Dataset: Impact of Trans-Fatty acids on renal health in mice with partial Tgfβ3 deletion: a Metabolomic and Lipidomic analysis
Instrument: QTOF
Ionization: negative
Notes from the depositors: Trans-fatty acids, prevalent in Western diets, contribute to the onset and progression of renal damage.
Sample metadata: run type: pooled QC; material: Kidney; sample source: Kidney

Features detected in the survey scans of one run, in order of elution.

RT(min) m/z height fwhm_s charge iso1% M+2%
11.09 375.844 1.1e3 112 - - -
11.12 1136.654 9.7e2 13 1 69 -
11.14 1022.662 1.9e3 11 1 63 -
11.14 866.549 1.5e3 22 - - -
11.17 339.988 2.8e3 248 - - -
11.19 818.066 2.4e3 240 - - -
11.19 401.975 1.2e3 244 - - -
11.21 846.500 2.6e3 14 1 46 -
11.26 818.508 2.4e3 32 1 35 -
11.29 841.502 2.3e3 21 1 68 24
11.29 783.536 1.5e3 41 - - -
11.31 891.478 2.0e3 27 - - -
11.31 296.992 1.2e3 189 - - -
11.32 814.541 2.7e3 29 - - -
11.32 881.523 1.7e3 36 - - -
11.34 782.532 3.1e3 43 - - -
11.34 248.964 1.1e3 12 - - -
11.36 890.472 2.0e3 30 - - -
11.36 686.532 1.6e3 24 - - -
11.36 311.962 1.2e3 189 - - -
11.37 960.531 1.4e3 11 - - -
11.37 876.498 1.2e3 26 - - -
11.37 797.517 1.1e3 30 - - -
11.39 959.526 1.4e3 14 - - -
11.41 685.529 3.1e3 26 - - -
11.41 974.603 1.7e3 16 1 75 30
11.42 793.502 3.0e3 32 1 55 -
11.42 748.560 1.9e3 35 - - -
11.42 821.064 1.3e3 167 - - -
11.44 162.839 1.2e3 123 - - -
11.46 860.610 1.6e3 18 1 54 -
11.49 504.066 9.8e2 160 - - -
11.51 714.552 1.3e3 11 1 41 -
11.51 258.916 1.3e3 207 - - -
11.52 126.881 3.0e3 706 - - -
11.52 760.557 2.0e3 12 1 49 28
11.52 221.975 1.3e3 25 - - -
11.52 131.951 9.6e2 118 - - -
11.57 386.983 1.3e3 246 - - -
11.59 554.479 1.1e3 10 - - -
